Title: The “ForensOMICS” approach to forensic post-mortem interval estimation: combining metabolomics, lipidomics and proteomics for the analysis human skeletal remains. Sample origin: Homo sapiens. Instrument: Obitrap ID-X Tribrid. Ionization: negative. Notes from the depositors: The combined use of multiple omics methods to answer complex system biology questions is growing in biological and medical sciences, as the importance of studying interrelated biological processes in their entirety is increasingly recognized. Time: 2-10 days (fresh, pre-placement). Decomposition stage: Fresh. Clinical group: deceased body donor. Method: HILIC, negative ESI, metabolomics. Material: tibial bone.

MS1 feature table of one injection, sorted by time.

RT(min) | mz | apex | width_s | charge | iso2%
1.65 | 425.214 | 6.2e4 | 9 | - | -
1.65 | 779.205 | 5.9e4 | 5 | - | -
1.65 | 640.290 | 5.9e4 | 3 | - | -
1.65 | 564.276 | 5.9e4 | 3 | - | -
1.65 | 584.267 | 5.6e4 | 6 | - | -
1.65 | 554.202 | 5.1e4 | 5 | - | -
1.65 | 359.206 | 4.1e4 | 5 | - | -
1.66 | 671.345 | 1.6e5 | 3 | 1 | -
1.66 | 375.216 | 1.5e5 | 3 | - | -
1.66 | 497.235 | 1.5e5 | 6 | - | -
1.66 | 414.197 | 1.3e5 | 8 | - | -
1.66 | 440.213 | 1.2e5 | 8 | - | -
1.66 | 395.242 | 1.1e5 | 6 | - | -
1.66 | 371.242 | 9.9e4 | 5 | - | -
1.66 | 570.288 | 9.4e4 | 6 | - | -
1.66 | 456.207 | 8.8e4 | 9 | - | -
1.66 | 417.197 | 8.6e4 | 7 | - | -
1.66 | 471.219 | 8.0e4 | 3 | - | -
1.66 | 438.197 | 7.9e4 | 8 | - | -
1.66 | 513.229 | 7.8e4 | 6 | - | -
1.66 | 550.249 | 7.8e4 | 3 | - | -
1.66 | 515.245 | 7.6e4 | 4 | - | -
1.66 | 526.265 | 7.6e4 | 3 | - | -
1.66 | 391.211 | 7.4e4 | 6 | - | -
1.66 | 478.226 | 6.8e4 | 5 | - | -
1.66 | 383.205 | 6.8e4 | 5 | - | -
1.66 | 424.182 | 6.6e4 | 8 | - | -
1.66 | 557.053 | 6.3e4 | 3 | - | -
1.66 | 370.258 | 6.1e4 | 4 | - | -
1.66 | 453.245 | 6.0e4 | 7 | - | -
1.66 | 654.071 | 5.9e4 | 3 | - | -
1.66 | 486.218 | 5.9e4 | 5 | - | -
1.66 | 511.214 | 5.8e4 | 3 | - | -
1.66 | 651.311 | 5.6e4 | 3 | - | -
1.66 | 479.224 | 5.5e4 | 8 | - | -
1.66 | 453.210 | 5.2e4 | 8 | - | -
1.66 | 468.207 | 5.1e4 | 8 | - | -
1.66 | 386.166 | 5.1e4 | 5 | - | -
1.66 | 441.210 | 5.0e4 | 8 | - | -
1.66 | 545.235 | 4.5e4 | 5 | - | -
1.66 | 528.205 | 4.5e4 | 4 | - | -
1.66 | 766.371 | 4.4e4 | 5 | - | -
1.67 | 367.210 | 1.6e5 | 3 | - | -
1.67 | 426.197 | 1.6e5 | 8 | - | -
1.67 | 355.247 | 1.4e5 | 5 | - | -
1.67 | 625.448 | 1.4e5 | 3 | - | -
1.67 | 511.250 | 1.3e5 | 8 | - | -
1.67 | 469.240 | 1.2e5 | 6 | - | -
1.67 | 357.263 | 1.1e5 | 6 | - | -
1.67 | 555.276 | 1.1e5 | 8 | - | -
1.67 | 554.292 | 1.1e5 | 8 | - | -
1.67 | 499.250 | 1.0e5 | 5 | - | -
1.67 | 370.171 | 9.7e4 | 6 | - | -
1.67 | 455.225 | 9.6e4 | 6 | - | -
1.67 | 635.288 | 9.6e4 | 4 | - | -
1.67 | 491.284 | 9.4e4 | 3 | - | -
1.67 | 393.226 | 9.2e4 | 5 | - | -
1.67 | 442.192 | 8.8e4 | 7 | - | -
1.67 | 357.102 | 8.7e4 | 7 | - | -
1.67 | 513.266 | 8.6e4 | 6 | - | -
1.67 | 465.208 | 8.0e4 | 6 | - | -
1.67 | 495.219 | 7.8e4 | 5 | - | -
1.67 | 427.230 | 7.7e4 | 7 | - | -
1.67 | 596.302 | 7.6e4 | 8 | - | -
1.67 | 501.231 | 7.6e4 | 7 | - | -
1.67 | 623.414 | 7.5e4 | 2 | - | -
1.67 | 582.286 | 7.5e4 | 8 | - | -
1.67 | 422.202 | 7.2e4 | 8 | - | -
1.67 | 371.155 | 7.2e4 | 7 | - | -
1.67 | 743.204 | 7.2e4 | 2 | - | -
1.67 | 365.195 | 7.0e4 | 4 | - | -
1.67 | 527.245 | 6.9e4 | 9 | - | -
1.67 | 552.276 | 6.9e4 | 6 | - | -
1.67 | 649.332 | 6.4e4 | 7 | - | -
1.67 | 600.298 | 6.4e4 | 5 | - | -
1.67 | 401.165 | 5.9e4 | 3 | - | -
1.67 | 383.155 | 5.9e4 | 4 | - | -
1.67 | 592.308 | 5.9e4 | 2 | - | -
1.67 | 487.251 | 5.7e4 | 12 | - | -
1.67 | 458.986 | 5.5e4 | 4 | - | -
1.67 | 399.200 | 5.3e4 | 8 | - | -
1.67 | 663.346 | 5.0e4 | 5 | - | -
1.67 | 530.221 | 5.0e4 | 5 | - | -
1.67 | 665.326 | 4.5e4 | 6 | - | -
1.68 | 382.208 | 1.3e5 | 8 | - | -
1.68 | 381.263 | 1.3e5 | 6 | - | -
1.68 | 424.964 | 1.2e5 | 5 | - | -
1.68 | 518.222 | 1.1e5 | 7 | - | -
1.68 | 505.227 | 1.1e5 | 3 | - | -
1.68 | 657.037 | 1.1e5 | 3 | - | -
1.68 | 525.266 | 1.1e5 | 7 | - | -
1.68 | 470.223 | 1.1e5 | 6 | - | -
1.68 | 384.187 | 1.1e5 | 6 | - | -
1.68 | 519.314 | 1.1e5 | 2 | - | -
1.68 | 654.106 | 1.0e5 | 4 | - | -
1.68 | 539.282 | 9.2e4 | 8 | - | -
1.68 | 656.085 | 9.2e4 | 2 | - | -
1.68 | 458.223 | 9.1e4 | 6 | - | -
1.68 | 400.182 | 8.3e4 | 6 | - | -
1.68 | 741.139 | 8.0e4 | 2 | - | -
1.68 | 444.208 | 8.0e4 | 7 | - | -
1.68 | 628.090 | 7.6e4 | 2 | - | -
1.68 | 376.146 | 7.6e4 | 5 | - | -
1.68 | 569.331 | 7.4e4 | 10 | - | -
1.68 | 356.192 | 6.5e4 | 6 | - | -
1.68 | 679.340 | 6.4e4 | 6 | - | -
1.68 | 553.260 | 6.1e4 | 8 | - | -
1.68 | 434.179 | 5.9e4 | 3 | - | -
1.68 | 357.226 | 5.6e4 | 3 | - | -
1.68 | 711.366 | 5.4e4 | 3 | - | -
1.68 | 566.292 | 5.2e4 | 8 | - | -
1.68 | 582.250 | 5.1e4 | 6 | - | -
1.68 | 389.144 | 4.7e4 | 6 | - | -
1.68 | 433.168 | 4.1e4 | 8 | - | -
1.69 | 367.103 | 1.6e5 | 3 | - | -
1.69 | 529.156 | 1.2e5 | 2 | - | -
1.69 | 388.170 | 1.1e5 | 8 | - | -
1.69 | 357.205 | 1.1e5 | 4 | - | -
1.69 | 461.199 | 1.0e5 | 6 | - | -
1.69 | 494.968 | 9.5e4 | 5 | - | -
1.69 | 441.140 | 9.1e4 | 2 | - | -
1.69 | 459.183 | 9.0e4 | 5 | - | -
1.69 | 551.234 | 9.0e4 | 6 | 1 | -
1.69 | 1036.323 | 8.8e4 | 9 | - | -
1.69 | 372.091 | 8.7e4 | 2 | - | -
1.69 | 445.205 | 8.1e4 | 5 | - | -
1.69 | 481.240 | 8.0e4 | 9 | - | -
1.69 | 419.190 | 8.0e4 | 5 | - | -
1.69 | 667.339 | 7.9e4 | 8 | - | -
1.69 | 416.213 | 7.7e4 | 8 | - | -
1.69 | 382.171 | 7.6e4 | 8 | - | -
1.69 | 611.309 | 7.6e4 | 10 | - | -
1.69 | 431.189 | 7.4e4 | 6 | - | -
1.69 | 623.315 | 7.4e4 | 8 | - | -
1.69 | 362.166 | 7.3e4 | 5 | - | -
1.69 | 483.255 | 6.9e4 | 8 | - | -
1.69 | 487.214 | 6.7e4 | 4 | - | -
1.69 | 572.303 | 6.6e4 | 8 | - | -
1.69 | 507.255 | 6.5e4 | 10 | - | -
1.69 | 634.319 | 5.1e4 | 6 | - | -
1.69 | 431.212 | 5.0e4 | 5 | - | -
1.69 | 415.181 | 4.8e4 | 8 | - | -
1.69 | 474.218 | 4.6e4 | 5 | - | -
1.70 | 506.987 | 1.4e5 | 4 | - | -
1.70 | 376.182 | 1.0e5 | 5 | - | -
1.70 | 584.302 | 9.9e4 | 8 | - | -
1.70 | 360.224 | 8.8e4 | 4 | - | -
1.70 | 468.968 | 8.7e4 | 5 | - | -
1.70 | 509.271 | 8.6e4 | 10 | - | -
1.70 | 385.171 | 8.4e4 | 8 | - | -
1.70 | 493.240 | 8.4e4 | 5 | - | -
1.70 | 473.198 | 8.3e4 | 5 | - | -
1.70 | 541.297 | 8.1e4 | 8 | - | -
1.70 | 488.211 | 7.7e4 | 7 | - | -
1.70 | 670.100 | 7.4e4 | 3 | - | -
1.70 | 500.234 | 7.2e4 | 8 | - | -
1.70 | 352.247 | 7.2e4 | 4 | - | -
1.70 | 447.221 | 6.9e4 | 8 | - | -
1.70 | 655.341 | 6.9e4 | 6 | - | -
1.70 | 466.228 | 6.8e4 | 5 | - | -
1.70 | 411.186 | 6.7e4 | 5 | - | -
1.70 | 427.180 | 6.4e4 | 4 | - | -
1.70 | 556.272 | 5.6e4 | 6 | - | -
1.70 | 408.186 | 5.6e4 | 8 | - | -
1.70 | 534.316 | 5.6e4 | 3 | - | -
1.70 | 388.146 | 5.5e4 | 6 | - | -
1.70 | 571.307 | 5.4e4 | 4 | - | -
1.70 | 354.263 | 5.3e4 | 5 | - | -
1.70 | 507.061 | 5.1e4 | 4 | - | -
1.70 | 406.184 | 5.0e4 | 5 | - | -
1.70 | 639.345 | 4.9e4 | 10 | - | -
1.70 | 440.177 | 4.3e4 | 6 | - | -
1.70 | 506.223 | 4.1e4 | 6 | - | -
1.71 | 569.291 | 9.7e4 | 6 | - | -
1.71 | 440.249 | 9.0e4 | 8 | - | -
1.71 | 433.204 | 7.9e4 | 6 | - | -
1.71 | 390.198 | 7.9e4 | 4 | - | -
1.71 | 501.266 | 7.1e4 | 8 | - | -
1.71 | 608.303 | 7.0e4 | 6 | - | -
1.71 | 392.974 | 6.7e4 | 5 | - | -
1.71 | 413.108 | 6.6e4 | 2 | - | -
1.71 | 598.318 | 6.3e4 | 6 | - | -
1.71 | 397.257 | 6.1e4 | 5 | - | -
1.71 | 503.246 | 5.5e4 | 5 | - | -
1.71 | 551.281 | 5.3e4 | 6 | - | -
1.71 | 542.294 | 4.8e4 | 8 | - | -
1.71 | 472.219 | 4.5e4 | 6 | - | -
1.71 | 416.177 | 3.6e4 | 2 | - | -
1.72 | 497.271 | 1.6e5 | 9 | - | -
1.72 | 353.181 | 1.3e5 | 8 | - | -
1.72 | 495.255 | 1.2e5 | 10 | - | -
1.72 | 399.186 | 1.0e5 | 9 | - | -
1.72 | 438.234 | 9.8e4 | 6 | - | -
1.72 | 456.244 | 9.8e4 | 9 | - | -
1.72 | 454.229 | 9.7e4 | 8 | - | -
1.72 | 468.244 | 9.2e4 | 6 | - | -
1.72 | 484.239 | 9.1e4 | 5 | - | -
1.72 | 543.276 | 8.2e4 | 8 | - | -
1.72 | 522.982 | 8.0e4 | 4 | - | -
1.72 | 384.223 | 7.9e4 | 7 | - | -
1.72 | 472.239 | 7.6e4 | 8 | - | -
1.72 | 498.223 | 6.8e4 | 12 | - | -
1.72 | 436.217 | 6.7e4 | 4 | - | -
1.72 | 537.266 | 6.1e4 | 8 | - | -
1.72 | 580.306 | 6.1e4 | 7 | - | -
1.72 | 415.197 | 5.2e4 | 6 | - | -
1.72 | 363.179 | 5.1e4 | 5 | - | -
1.72 | 531.277 | 5.0e4 | 6 | - | -
1.72 | 536.297 | 4.7e4 | 4 | - | -
1.72 | 625.330 | 4.4e4 | 6 | - | -
1.72 | 386.202 | 4.4e4 | 9 | - | -
1.72 | 653.361 | 3.8e4 | 7 | - | -
1.72 | 379.197 | 3.7e4 | 5 | - | -
1.73 | 562.954 | 1.6e5 | 5 | - | -
1.73 | 387.273 | 1.5e5 | 6 | - | -
1.73 | 355.160 | 1.3e5 | 8 | - | -
1.73 | 368.192 | 1.1e5 | 8 | - | -
1.73 | 401.202 | 9.8e4 | 6 | - | -
1.73 | 367.160 | 8.8e4 | 9 | - | -
1.73 | 557.292 | 7.6e4 | 9 | - | -
1.73 | 486.255 | 6.9e4 | 7 | - | -
1.73 | 511.286 | 6.7e4 | 6 | - | -
1.73 | 397.171 | 6.1e4 | 6 | - | -
1.73 | 380.192 | 5.9e4 | 9 | - | -
1.73 | 540.276 | 5.4e4 | 6 | - | -
1.73 | 397.187 | 4.4e4 | 4 | - | -
1.74 | 424.218 | 1.5e5 | 8 | - | -
1.74 | 359.192 | 1.4e5 | 5 | - | -
1.74 | 442.228 | 1.4e5 | 7 | - | -
1.74 | 369.176 | 1.4e5 | 8 | - | -
1.74 | 428.213 | 1.3e5 | 9 | - | -
1.74 | 357.176 | 1.3e5 | 8 | - | -
1.74 | 383.191 | 1.2e5 | 8 | - | -
1.74 | 444.244 | 1.1e5 | 6 | - | -
1.74 | 370.208 | 1.1e5 | 9 | - | -
1.74 | 385.207 | 1.0e5 | 6 | - | -
1.74 | 430.229 | 1.0e5 | 5 | - | -
1.74 | 497.332 | 9.7e4 | 8 | - | -
1.74 | 553.296 | 9.5e4 | 6 | - | -
1.74 | 415.217 | 9.1e4 | 6 | - | -
1.74 | 659.061 | 9.1e4 | 6 | - | -
1.74 | 521.271 | 9.0e4 | 7 | - | -
1.74 | 398.239 | 8.8e4 | 6 | - | -
1.74 | 475.269 | 8.8e4 | 5 | - | -
1.74 | 477.081 | 8.5e4 | 5 | - | -
1.74 | 527.282 | 8.4e4 | 8 | - | -
1.74 | 452.213 | 8.1e4 | 10 | - | -
1.74 | 414.234 | 8.0e4 | 10 | - | -
1.74 | 523.250 | 7.9e4 | 8 | - | -
1.74 | 422.280 | 7.1e4 | 11 | - | -
1.74 | 395.191 | 6.8e4 | 8 | - | -
1.74 | 529.298 | 6.5e4 | 5 | - | -
1.74 | 551.317 | 6.5e4 | 3 | - | -
1.74 | 500.270 | 6.4e4 | 5 | - | -
1.74 | 361.150 | 5.6e4 | 7 | - | -
1.74 | 594.322 | 5.3e4 | 5 | - | -
1.74 | 493.276 | 5.1e4 | 7 | - | -
1.74 | 412.254 | 4.9e4 | 8 | - | -
1.74 | 624.335 | 4.4e4 | 4 | - | -
1.74 | 377.181 | 3.8e4 | 5 | - | -
1.74 | 482.260 | 3.6e4 | 5 | - | -
1.74 | 379.228 | 3.3e4 | 5 | - | -
1.75 | 412.218 | 1.3e5 | 11 | - | -
1.75 | 591.074 | 1.1e5 | 7 | - | -
1.75 | 396.223 | 1.0e5 | 8 | - | -
1.75 | 470.260 | 1.0e5 | 8 | - | -
1.75 | 458.260 | 8.8e4 | 5 | - | -
1.75 | 523.286 | 8.8e4 | 6 | - | -
1.75 | 525.302 | 8.4e4 | 6 | - | -
1.75 | 397.207 | 7.4e4 | 9 | - | -
1.75 | 357.282 | 6.9e4 | 8 | - | -
1.75 | 381.212 | 6.6e4 | 9 | - | -
1.75 | 727.049 | 6.4e4 | 5 | - | -
1.75 | 519.255 | 6.2e4 | 4 | - | -
1.75 | 437.214 | 6.2e4 | 9 | - | -
1.75 | 487.287 | 6.0e4 | 5 | - | -
1.75 | 613.056 | 5.6e4 | 4 | - | -
1.75 | 537.301 | 5.4e4 | 9 | - | -
1.75 | 426.270 | 5.3e4 | 8 | - | -
1.75 | 466.265 | 5.2e4 | 6 | - | -
1.75 | 429.233 | 5.0e4 | 5 | - | -
1.75 | 527.317 | 5.0e4 | 6 | - | -
1.75 | 430.265 | 4.8e4 | 6 | - | -
1.75 | 555.312 | 4.8e4 | 7 | - | -
1.75 | 543.313 | 4.5e4 | 5 | - | -
1.75 | 360.176 | 4.3e4 | 5 | - | -
1.76 | 373.207 | 1.3e5 | 6 | - | -
1.76 | 472.276 | 1.1e5 | 5 | - | -
1.76 | 401.238 | 1.0e5 | 9 | - | -
1.76 | 413.238 | 9.3e4 | 5 | - | -
1.76 | 381.176 | 7.9e4 | 8 | - | -
1.76 | 568.305 | 6.5e4 | 8 | - | -
1.76 | 413.202 | 6.3e4 | 8 | - | -
1.76 | 623.450 | 5.6e4 | 6 | - | -
1.76 | 496.275 | 5.2e4 | 4 | - | -
1.76 | 365.181 | 5.2e4 | 6 | - | -
1.76 | 545.069 | 5.2e4 | 7 | - | -
1.76 | 369.262 | 4.9e4 | 11 | - | -
1.76 | 416.249 | 4.8e4 | 5 | - | -
1.76 | 370.243 | 4.7e4 | 4 | - | -
1.76 | 612.950 | 4.4e4 | 4 | - | -
1.76 | 391.196 | 3.9e4 | 4 | - | -
1.76 | 368.229 | 3.9e4 | 5 | - | -
1.76 | 358.197 | 3.8e4 | 3 | - | -
1.76 | 717.481 | 3.8e4 | 5 | - | -
1.76 | 991.525 | 3.3e4 | 3 | - | -
1.76 | 382.244 | 3.2e4 | 4 | - | -
1.77 | 415.254 | 1.1e5 | 7 | - | -
1.77 | 427.254 | 1.0e5 | 6 | - | -
1.77 | 444.281 | 1.0e5 | 5 | - | -
1.77 | 459.006 | 9.7e4 | 6 | - | -
1.77 | 420.281 | 8.0e4 | 11 | - | -
1.77 | 442.265 | 7.2e4 | 6 | - | -
1.77 | 484.275 | 6.3e4 | 6 | - | -
1.77 | 552.313 | 5.6e4 | 13 | - | -
1.77 | 481.277 | 5.3e4 | 7 | - | -
1.77 | 403.218 | 5.2e4 | 5 | - | -
1.77 | 387.223 | 4.9e4 | 4 | - | -
1.77 | 582.320 | 4.9e4 | 7 | - | -
1.77 | 498.291 | 4.5e4 | 8 | - | -
1.77 | 396.259 | 4.1e4 | 6 | - | -
1.77 | 459.243 | 3.9e4 | 3 | - | -
1.77 | 501.304 | 3.9e4 | 6 | - | -
1.78 | 383.227 | 9.0e4 | 8 | - | -
1.78 | 367.197 | 9.0e4 | 6 | - | -
1.78 | 399.223 | 8.7e4 | 7 | - | -
1.78 | 472.312 | 7.2e4 | 7 | - | -
1.78 | 471.257 | 7.2e4 | 10 | - | -
1.78 | 375.272 | 6.2e4 | 9 | - | -
1.78 | 398.275 | 6.1e4 | 5 | - | -
1.78 | 928.831 | 4.8e4 | 5 | - | -
1.78 | 622.353 | 4.0e4 | 2 | - | -
1.78 | 583.345 | 3.6e4 | 5 | - | -
1.78 | 468.281 | 3.6e4 | 7 | - | -
1.78 | 538.293 | 3.4e4 | 3 | - | -
1.78 | 366.213 | 3.0e4 | 3 | - | -
1.79 | 860.843 | 9.8e4 | 7 | - | -
1.79 | 463.325 | 8.7e4 | 12 | - | -
1.79 | 876.817 | 8.2e4 | 6 | - | -
1.79 | 705.075 | 7.0e4 | 6 | - | -
1.79 | 454.265 | 5.2e4 | 7 | - | -
1.79 | 662.947 | 5.0e4 | 5 | - | -
1.79 | 841.049 | 4.7e4 | 5 | - | -
1.79 | 471.073 | 4.7e4 | 5 | - | -
1.79 | 452.286 | 3.5e4 | 3 | - | -
1.80 | 685.139 | 7.8e4 | 16 | - | -
1.80 | 559.022 | 6.8e4 | 7 | - | -
1.80 | 736.135 | 6.2e4 | 5 | 1 | -
1.80 | 387.234 | 5.7e4 | 8 | - | -
1.81 | 447.195 | 1.5e5 | 6 | - | -
1.81 | 569.100 | 1.1e5 | 6 | 1 | -
1.81 | 401.121 | 8.3e4 | 5 | - | -
1.81 | 390.889 | 7.3e4 | 9 | - | -
1.81 | 596.336 | 7.1e4 | 5 | - | -
1.81 | 403.208 | 6.8e4 | 5 | - | -
1.81 | 489.212 | 6.6e4 | 6 | - | -
1.81 | 449.100 | 5.8e4 | 2 | - | -
1.81 | 367.233 | 5.8e4 | 7 | - | -
1.81 | 535.364 | 5.8e4 | 9 | 1 | -
1.81 | 442.892 | 5.4e4 | 8 | - | -
1.81 | 522.912 | 5.4e4 | 6 | - | -
1.81 | 944.804 | 5.2e4 | 4 | - | -
1.81 | 539.061 | 4.6e4 | 3 | - | -
1.81 | 646.854 | 4.4e4 | 8 | - | -
1.81 | 582.355 | 4.3e4 | 5 | - | -
1.81 | 939.023 | 3.9e4 | 5 | - | -
1.81 | 489.268 | 3.6e4 | 5 | - | -
1.81 | 530.865 | 3.2e4 | 9 | - | -
1.82 | 363.233 | 1.4e5 | 8 | - | -
1.82 | 808.830 | 1.3e5 | 7 | - | -
1.82 | 395.128 | 1.2e5 | 6 | - | -
1.82 | 369.249 | 1.0e5 | 8 | - | -
1.82 | 787.077 | 9.7e4 | 6 | 1 | -
1.82 | 413.157 | 9.3e4 | 5 | - | -
1.82 | 500.307 | 8.3e4 | 8 | - | -
1.82 | 771.136 | 8.3e4 | 8 | - | -
1.82 | 481.144 | 8.1e4 | 5 | - | -
1.82 | 643.440 | 7.8e4 | 8 | 1 | -
1.82 | 397.243 | 7.7e4 | 6 | - | -
1.82 | 637.087 | 7.5e4 | 6 | - | -
1.82 | 469.108 | 7.5e4 | 5 | - | -
1.82 | 582.878 | 6.8e4 | 9 | - | -
1.82 | 473.273 | 6.4e4 | 9 | - | -
1.82 | 517.087 | 6.3e4 | 5 | - | -
1.82 | 923.049 | 6.1e4 | 4 | - | -
1.82 | 610.354 | 5.6e4 | 8 | - | -
1.82 | 373.244 | 5.4e4 | 6 | - | -
1.82 | 650.865 | 5.2e4 | 7 | - | -
1.82 | 439.266 | 5.2e4 | 9 | - | -
1.82 | 645.324 | 5.1e4 | 5 | - | -
1.82 | 871.037 | 5.0e4 | 5 | - | -
1.82 | 383.240 | 5.0e4 | 10 | - | -
1.82 | 415.289 | 4.7e4 | 7 | - | -
1.82 | 558.999 | 4.6e4 | 6 | - | -
1.82 | 617.120 | 4.6e4 | 4 | - | -
1.82 | 526.864 | 4.5e4 | 9 | - | -
1.82 | 537.095 | 4.5e4 | 6 | - | -
1.82 | 773.061 | 4.3e4 | 5 | - | -
1.82 | 357.213 | 4.2e4 | 6 | - | -
1.82 | 585.360 | 4.1e4 | 5 | - | -
